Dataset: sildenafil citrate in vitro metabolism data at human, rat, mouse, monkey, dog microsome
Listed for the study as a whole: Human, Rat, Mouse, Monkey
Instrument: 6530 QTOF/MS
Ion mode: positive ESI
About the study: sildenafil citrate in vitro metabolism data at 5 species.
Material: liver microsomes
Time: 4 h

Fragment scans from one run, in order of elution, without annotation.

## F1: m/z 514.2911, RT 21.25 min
100.048	100
105.075	15
141.044	23
222.912	25
232.839	34
241.944	15
260.059	10
261.084	22
263.109	21
264.939	53
269.029	15
281.131	23
295.087	10
304.848	28
306.834	20
307.060	12
325.057	22
353.165	28
358.342	11
382.885	11
438.849	30
474.758	48

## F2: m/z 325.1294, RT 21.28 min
109.025	11
116.059	13
116.966	30
121.073	8
134.958	9
136.929	14
151.093	7
160.919	28
170.865	7
171.863	19
174.983	10
178.947	6
179.055	13
180.949	31
192.890	11
200.936	17
201.208	7
202.912	100
203.025	5
204.923	8
217.051	5
220.921	24

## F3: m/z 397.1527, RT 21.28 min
125.956	19
144.134	8
154.961	16
157.896	42
164.877	21
170.074	16
170.152	7
201.104	18
202.910	74
209.912	17
224.093	14
226.288	8
241.091	30
244.953	27
260.886	11
267.051	26
276.923	100
280.899	9
306.171	8
320.851	11
331.788	15
365.740	10

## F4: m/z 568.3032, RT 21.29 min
100.054	34
101.050	34
103.036	25
113.023	15
163.926	19
199.035	26
215.090	100
284.859	32
284.916	11
292.924	67
292.982	16
295.198	27
315.966	21
316.867	36
331.884	43
385.938	55
386.082	11
399.879	40
410.793	52
434.955	51
445.832	16
510.392	20

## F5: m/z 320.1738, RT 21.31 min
100.048	100
105.071	32
109.945	15
111.981	7
114.880	17
116.996	12
121.062	12
133.029	17
140.920	9
143.915	9
146.972	23
150.953	8
160.073	10
161.058	9
168.898	13
174.870	7
176.936	21
202.912	16
239.976	26
240.891	16
245.052	18
254.017	12

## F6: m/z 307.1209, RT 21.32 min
103.054	11
118.044	21
130.036	8
133.063	26
135.003	13
145.065	6
146.037	47
146.893	8
147.040	6
151.034	6
161.060	100
174.030	29
177.062	7
189.056	24
190.055	6
202.025	61
202.900	6
203.038	24
205.051	7
217.051	90
218.054	13
229.046	6

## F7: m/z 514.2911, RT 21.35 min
100.048	29
120.079	20
136.015	9
139.078	24
140.091	35
157.081	16
167.086	39
211.097	17
220.943	100
259.093	15
270.924	14
272.027	9
274.806	9
276.834	13
301.066	40
316.801	14
345.893	17
346.858	15
350.851	20
457.239	17
470.210	11
492.250	9

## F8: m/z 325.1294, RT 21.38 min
107.011	26
112.968	18
119.087	19
127.872	49
130.984	16
134.907	46
138.965	41
139.073	44
141.052	100
172.862	24
180.941	25
186.898	35
186.927	18
189.877	21
202.912	55
202.938	36
208.909	37
214.865	22
220.924	44
222.882	36
244.875	62
248.913	35

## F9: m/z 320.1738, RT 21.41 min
100.045	100
100.071	24
101.055	15
122.956	19
124.030	33
130.918	28
130.964	37
133.027	39
133.069	39
137.923	24
140.960	49
144.914	35
145.042	28
146.875	18
157.895	16
160.915	17
166.974	15
184.903	47
196.969	18
198.935	47
202.909	60
217.043	19

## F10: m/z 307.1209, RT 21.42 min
106.005	12
116.972	9
118.043	22
130.989	15
132.057	8
133.067	69
133.996	23
134.071	7
141.956	10
146.038	37
147.039	7
160.052	9
161.062	61
162.058	7
172.126	7
173.059	12
174.037	32
189.056	45
202.028	67
202.909	6
217.054	100
218.056	19

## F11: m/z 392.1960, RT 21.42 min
100.048	100
115.946	13
120.921	44
138.096	21
147.056	12
162.999	52
174.001	29
186.912	23
200.216	19
201.076	44
206.879	28
208.938	23
218.866	45
220.906	23
239.913	59
242.871	41
244.913	52
255.840	14
268.843	17
270.851	42
284.930	16
374.181	16

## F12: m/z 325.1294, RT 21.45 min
100.954	16
106.020	14
108.968	15
109.065	13
123.080	19
126.879	11
127.874	16
128.961	32
132.966	25
139.919	16
140.909	12
143.096	14
146.919	13
148.960	59
160.922	14
160.967	12
171.868	11
187.952	10
202.910	100
220.922	32
248.128	22
262.880	22

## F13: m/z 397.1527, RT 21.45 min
103.062	12
128.986	14
130.959	12
133.103	7
160.914	54
173.881	28
184.915	17
193.047	100
193.113	12
199.980	33
215.838	7
246.914	99
247.139	7
250.288	9
257.970	62
280.904	30
293.096	12
302.886	31
324.695	7
346.360	14
357.316	9
376.717	7

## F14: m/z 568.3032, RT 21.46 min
100.051	17
101.058	16
123.039	100
137.100	30
147.062	8
171.072	9
176.944	15
288.004	8
301.031	15
321.901	13
322.187	17
334.810	20
338.845	13
339.143	8
349.924	49
351.128	72
352.866	8
361.003	8
417.882	27
423.157	25
428.263	17
428.965	8

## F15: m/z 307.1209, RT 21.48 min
103.053	30
112.968	16
113.971	13
118.042	32
120.953	14
126.932	10
128.057	8
129.016	14
130.961	20
131.050	13
133.066	57
134.070	11
145.021	15
146.037	40
161.061	74
162.068	8
174.034	24
184.901	15
189.057	25
202.028	22
202.906	15
217.051	100

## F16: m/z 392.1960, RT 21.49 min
100.049	82
112.895	14
115.075	34
115.104	18
121.106	55
136.069	19
137.899	16
143.006	15
148.981	38
152.961	25
158.924	26
176.912	36
185.091	25
185.907	23
198.028	34
210.844	17
220.916	62
231.051	100
274.839	20
280.899	19
282.885	19
338.908	20

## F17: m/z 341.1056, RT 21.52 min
108.957	14
119.089	30
126.979	17
129.018	38
135.098	71
136.017	12
136.969	17
150.007	13
152.036	17
157.082	16
164.824	36
184.892	17
200.888	100
202.908	94
202.972	10
204.891	70
212.891	48
220.920	17
227.035	32
249.985	38
280.885	14
324.231	9

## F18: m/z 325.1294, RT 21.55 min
103.997	22
107.091	27
111.043	25
115.003	20
116.967	64
124.068	53
128.959	100
141.907	50
144.923	56
145.070	11
147.951	29
171.860	67
178.879	25
179.907	44
194.129	14
202.907	93
203.209	16
204.063	13
214.853	16
215.016	15
262.884	37
263.013	14

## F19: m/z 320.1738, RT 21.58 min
100.048	100
100.951	20
101.945	18
112.077	43
122.064	50
140.963	41
142.913	17
143.028	27
143.058	12
146.892	14
149.090	7
168.856	11
170.911	46
176.025	6
183.058	42
188.904	15
198.931	50
202.918	21
206.934	21
220.917	10
227.080	17
240.774	6

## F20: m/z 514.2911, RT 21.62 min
100.047	100
110.055	7
159.082	32
191.058	52
205.077	9
233.084	15
243.006	21
244.999	26
277.805	40
279.818	25
301.861	14
313.304	8
317.878	13
336.987	8
341.258	9
378.830	13
384.819	32
385.344	12
397.216	8
408.237	8
411.049	12
438.451	9

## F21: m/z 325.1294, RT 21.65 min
100.093	11
100.930	58
103.037	21
114.977	16
123.114	28
126.087	11
127.871	11
136.082	36
138.961	6
140.952	21
141.007	10
144.943	22
155.872	18
188.925	21
191.068	35
202.915	48
203.907	18
212.078	24
217.055	24
220.918	100
248.826	9
260.317	9

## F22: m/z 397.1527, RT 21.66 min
113.062	26
128.872	13
152.903	28
170.007	60
182.880	22
188.996	22
193.073	15
202.901	100
204.907	37
205.111	12
214.860	11
216.754	8
218.949	41
218.979	27
221.903	23
242.041	7
282.887	10
282.940	9
290.063	8
293.895	10
294.840	9
323.847	11

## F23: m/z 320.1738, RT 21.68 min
100.045	100
109.065	32
110.965	42
125.066	30
130.956	62
133.071	34
160.960	20
168.944	30
171.068	16
176.959	41
193.905	82
196.971	42
200.932	18
202.913	89
204.049	13
204.947	69
205.048	51
206.942	22
217.025	34
218.937	24
219.057	15
286.175	29

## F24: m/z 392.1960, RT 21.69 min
100.045	21
101.060	70
109.044	54
132.933	28
136.055	30
152.034	44
174.870	25
180.895	29
184.923	22
193.058	49
200.900	44
215.147	24
217.047	17
233.033	100
247.950	81
257.804	90
257.892	54
273.847	60
286.870	40
287.904	25
292.844	59
304.801	27

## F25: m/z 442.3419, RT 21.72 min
109.064	59
145.095	26
147.076	21
199.110	35
205.004	19
211.955	11
213.054	23
229.021	57
249.241	16
249.865	11
252.828	28
252.997	12
253.989	13
260.109	32
263.856	33
266.878	100
299.057	41
328.958	35
333.855	11
371.952	11
377.294	14
425.814	15

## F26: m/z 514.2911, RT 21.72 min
109.103	34
115.073	100
117.060	46
170.839	23
207.075	53
209.089	20
211.082	35
217.168	18
252.828	14
254.898	27
260.911	12
311.088	19
312.065	14
321.851	21
323.936	12
345.884	22
358.985	20
411.149	22
411.234	12
434.903	63
457.137	19
488.553	11

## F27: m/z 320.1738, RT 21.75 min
100.048	100
101.059	12
102.973	11
110.998	26
112.966	8
118.920	27
135.016	69
138.977	6
140.922	8
140.953	23
143.884	13
144.928	12
146.036	13
147.087	7
148.001	23
156.028	8
157.957	37
166.941	42
191.165	46
196.962	12
200.922	9
220.916	28

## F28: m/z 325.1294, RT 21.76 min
107.921	18
110.063	35
117.068	22
118.918	78
127.879	18
134.963	75
142.916	24
152.836	40
155.024	40
156.866	22
160.902	34
160.961	30
170.977	20
171.869	93
184.896	38
188.914	59
202.031	20
202.918	100
210.881	31
220.914	24
226.894	66
250.989	22

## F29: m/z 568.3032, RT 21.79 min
100.048	100
126.068	29
133.084	19
153.089	33
166.122	14
214.929	27
218.055	10
237.104	27
267.147	43
287.100	10
318.694	32
342.893	45
361.794	26
378.260	44
405.024	12
413.740	37
415.950	11
421.894	63
483.002	9
489.452	9
510.831	10
534.215	34

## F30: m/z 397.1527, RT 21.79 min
115.138	10
130.860	53
136.056	12
154.974	10
159.920	25
202.902	65
209.908	17
218.113	9
218.887	100
220.918	20
254.847	9
260.893	9
262.873	50
264.793	45
275.881	35
277.280	9
280.901	33
301.112	11
329.330	13
344.820	17
351.222	38
391.724	8

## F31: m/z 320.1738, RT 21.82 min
100.048	100
100.938	37
101.048	32
103.052	57
119.086	27
122.952	19
125.059	20
128.943	20
144.918	28
148.973	8
149.024	44
162.941	14
183.926	44
188.901	20
198.929	34
200.949	44
202.912	41
204.985	34
215.867	27
220.909	50
253.912	9
289.984	11

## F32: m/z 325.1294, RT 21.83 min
108.955	27
120.957	46
121.953	35
128.999	42
137.090	19
139.922	15
145.938	30
160.963	44
164.890	26
168.079	51
173.008	39
174.999	24
175.942	15
184.899	39
190.923	30
202.082	24
202.909	61
206.892	23
217.038	18
220.918	100
232.867	15
244.878	49

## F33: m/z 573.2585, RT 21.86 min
155.026	21
205.079	6
210.009	8
210.098	19
223.072	29
224.069	9
233.088	6
234.084	11
271.122	13
321.148	9
321.859	8
325.132	14
343.135	27
360.830	29
364.806	23
381.767	22
383.198	10
387.389	6
399.816	8
422.139	11
501.222	11
573.250	100

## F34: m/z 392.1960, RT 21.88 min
100.047	100
102.913	24
105.068	62
110.991	25
128.941	55
129.028	19
136.069	65
142.080	17
154.968	21
190.910	41
206.844	20
214.860	21
214.914	47
220.917	25
223.896	21
228.925	63
254.938	26
260.023	16
290.815	77
302.052	46
303.046	50
303.090	36

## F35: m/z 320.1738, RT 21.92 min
100.046	93
103.008	38
104.998	35
109.036	59
119.054	43
134.920	24
135.076	59
140.955	72
142.945	35
144.915	19
157.110	44
163.909	19
170.946	37
172.935	26
180.872	27
180.917	37
196.963	100
197.983	18
198.926	21
202.906	90
217.041	55
242.888	32

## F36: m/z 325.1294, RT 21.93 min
107.079	100
110.975	45
120.950	13
129.974	26
142.060	24
147.043	31
161.934	13
166.959	33
167.097	8
169.867	24
184.896	8
186.914	15
188.968	43
198.953	8
202.911	89
203.080	6
209.925	46
210.857	59
215.864	14
221.884	29
231.059	32
264.777	7

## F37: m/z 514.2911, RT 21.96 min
100.047	97
101.053	37
101.131	23
110.072	37
133.090	35
137.058	100
149.138	39
154.996	24
227.020	70
255.919	27
274.904	24
278.805	54
279.005	69
280.246	14
295.127	52
326.884	15
331.838	40
339.949	16
340.876	36
353.887	14
373.802	15
405.877	27

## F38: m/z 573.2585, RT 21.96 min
121.143	13
140.037	18
187.120	24
198.913	9
215.092	19
220.922	20
228.039	6
249.092	30
272.127	6
277.041	5
311.190	6
337.124	15
343.124	22
344.819	6
368.994	19
369.879	11
401.467	6
419.806	5
430.849	6
500.127	11
501.239	22
573.254	100

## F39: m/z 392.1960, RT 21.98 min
100.047	100
100.962	16
112.979	41
126.061	18
136.060	85
142.989	22
151.033	22
153.044	41
163.121	16
191.053	29
202.969	18
203.893	26
206.920	25
214.901	51
228.875	23
229.907	30
229.978	39
234.979	18
245.887	63
260.861	16
274.832	59
276.159	32

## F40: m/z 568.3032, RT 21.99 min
100.048	100
113.019	7
140.070	11
153.051	25
161.995	6
178.981	7
180.109	24
181.079	17
217.856	10
223.082	17
224.790	6
227.099	20
260.140	14
261.027	6
326.840	7
328.788	6
337.294	5
346.728	15
361.847	8
414.186	17
421.172	12
490.779	21

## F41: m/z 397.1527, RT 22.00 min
135.034	74
141.012	66
162.911	90
171.065	35
174.078	56
183.062	57
184.925	68
209.085	69
213.015	56
232.872	90
232.924	21
233.834	94
241.868	25
277.096	62
280.851	100
291.929	71
296.760	21
300.984	39
320.873	56
320.911	33
343.787	20
367.881	31

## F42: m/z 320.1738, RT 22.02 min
100.140	10
102.024	22
105.069	53
113.034	10
114.879	22
122.941	100
126.065	11
128.961	49
140.948	72
142.952	10
167.118	27
177.055	11
184.986	22
188.915	17
190.925	10
199.931	18
202.920	25
203.038	56
205.055	19
222.104	21
223.831	30
230.049	18

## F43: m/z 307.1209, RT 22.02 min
105.070	15
114.963	14
116.057	8
118.041	22
131.047	13
133.067	27
133.921	9
133.997	17
144.915	13
146.039	24
151.038	12
160.055	10
161.060	30
162.063	13
173.054	17
174.029	36
189.056	53
202.027	71
202.914	13
203.026	8
217.051	100
229.045	9

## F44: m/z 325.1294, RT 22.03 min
102.984	6
114.942	26
120.884	6
129.011	16
141.915	8
149.913	36
150.952	21
159.892	17
164.877	36
177.894	14
182.032	6
184.895	42
202.911	100
204.937	10
211.887	6
215.837	16
220.879	9
220.919	28
220.965	5
224.852	24
247.017	18
288.139	7

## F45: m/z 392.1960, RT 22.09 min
100.046	100
108.052	18
109.066	19
110.991	33
126.977	57
130.075	21
132.972	25
143.923	16
156.957	48
161.055	28
178.043	16
197.008	18
197.937	42
202.908	16
207.765	15
220.795	18
220.922	23
241.773	20
243.007	42
256.925	26
297.875	31
340.849	30

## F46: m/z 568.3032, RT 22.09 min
100.049	100
101.048	58
124.035	7
132.102	16
140.089	5
171.069	25
181.088	9
212.849	16
213.086	17
246.795	5
250.833	4
339.021	4
344.667	11
353.721	4
355.154	6
356.040	5
424.924	31
435.517	6
464.392	7
472.555	8
476.094	5
531.898	4

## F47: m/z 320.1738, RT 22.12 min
100.047	100
101.058	10
102.989	23
103.015	27
116.980	24
120.046	6
124.070	39
126.016	11
126.047	5
130.985	26
144.918	40
151.821	6
158.870	22
162.028	44
171.023	14
184.915	13
189.965	41
198.932	14
214.060	39
232.804	12
238.906	26
287.710	7

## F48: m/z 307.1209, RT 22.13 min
102.051	44
106.021	13
111.031	9
118.042	43
128.941	9
133.067	42
135.049	8
145.072	10
146.040	16
161.062	58
162.069	9
174.036	13
175.031	16
189.051	27
199.064	9
202.029	71
202.909	21
203.033	15
204.041	11
217.049	100
218.053	32
229.049	13

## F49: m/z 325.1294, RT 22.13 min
105.036	12
114.947	11
114.969	9
120.882	11
122.983	11
128.945	9
136.932	26
139.914	12
154.947	19
155.077	14
168.973	20
172.084	15
176.084	21
176.878	38
183.907	21
188.904	11
192.894	11
193.878	14
202.905	89
208.046	100
262.890	16
264.893	14

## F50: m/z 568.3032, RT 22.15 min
100.049	100
101.051	43
107.089	30
153.054	13
153.149	5
154.995	11
245.146	16
254.783	6
276.876	10
326.903	5
364.261	8
373.994	29
374.937	23
385.452	7
411.195	8
417.017	8
418.829	9
422.899	19
441.186	6
484.097	6
495.728	6
503.122	19

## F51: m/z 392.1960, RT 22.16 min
100.050	100
101.053	29
119.044	19
136.065	30
136.938	30
156.890	56
183.143	14
184.846	23
184.914	73
186.906	26
189.020	36
199.027	82
214.859	24
217.045	78
243.843	30
258.902	37
262.886	24
273.816	24
288.893	32
299.856	78
335.214	35
384.884	28

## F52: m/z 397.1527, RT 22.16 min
105.083	10
108.898	13
119.086	11
150.991	13
151.113	28
156.955	24
166.078	21
170.859	12
199.968	22
204.919	97
220.917	100
236.908	14
248.967	15
256.976	14
266.842	11
274.905	18
284.180	16
299.838	44
299.886	13
320.888	24
322.870	77
364.903	36

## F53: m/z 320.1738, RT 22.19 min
100.057	28
110.978	94
112.926	31
115.037	46
125.029	26
128.027	31
128.878	79
140.968	24
144.931	100
146.089	41
149.064	62
159.028	36
172.937	67
180.918	69
184.984	24
193.866	22
198.932	45
203.906	34
216.244	15
220.919	22
222.109	28
252.268	21

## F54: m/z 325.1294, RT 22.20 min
115.045	47
116.990	14
131.086	27
138.978	13
152.042	8
155.089	60
156.861	39
162.898	25
179.035	21
179.108	22
180.925	17
182.928	27
184.905	36
186.054	9
197.847	63
202.912	100
204.928	53
220.925	45
221.873	36
227.867	52
249.929	10
299.003	12

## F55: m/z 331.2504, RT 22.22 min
100.951	61
105.069	100
107.087	44
119.090	11
128.063	44
132.092	19
133.105	27
135.078	93
136.988	21
137.027	37
137.969	26
139.037	26
140.913	41
142.996	17
144.917	61
153.021	20
171.864	40
188.900	41
195.865	20
200.926	17
207.086	39
225.815	10

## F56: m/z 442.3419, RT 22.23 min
101.063	11
102.057	58
123.032	100
133.082	24
195.798	12
197.077	48
198.941	35
204.956	12
213.098	42
235.270	11
239.092	10
242.927	38
247.836	19
254.915	26
266.070	10
280.872	26
292.902	28
301.075	25
307.025	12
323.854	15
355.159	27
367.154	15

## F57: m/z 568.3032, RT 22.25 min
100.047	100
105.109	12
159.956	5
203.080	10
210.202	7
213.753	7
223.140	9
270.966	8
283.039	12
283.086	7
299.736	6
322.113	8
358.798	27
363.259	6
371.362	10
384.329	6
394.046	7
463.699	6
463.827	10
469.064	5
501.247	11
561.460	6

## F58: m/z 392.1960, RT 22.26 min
100.044	24
100.947	38
103.931	21
136.065	47
137.064	39
141.015	71
141.073	15
141.919	32
156.885	32
161.966	38
180.093	52
188.960	92
200.953	77
210.937	20
214.980	26
216.932	16
220.924	22
258.903	33
260.905	100
268.877	18
293.844	43
300.897	29

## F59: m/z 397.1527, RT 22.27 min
108.024	8
109.103	16
128.945	31
140.019	10
152.903	19
154.078	10
154.953	8
163.073	48
187.153	26
193.880	15
220.908	25
224.903	100
228.890	16
238.881	14
239.901	32
246.874	11
257.059	8
258.850	30
268.083	15
300.846	18
325.282	10
349.281	9

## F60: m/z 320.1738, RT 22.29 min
100.046	100
101.063	31
122.950	14
125.059	45
128.826	11
135.173	13
140.911	12
144.925	14
149.026	23
156.965	44
160.960	36
161.063	12
165.984	16
174.024	20
177.009	12
185.137	16
188.920	13
201.919	20
202.929	15
207.127	26
244.897	17
262.838	24
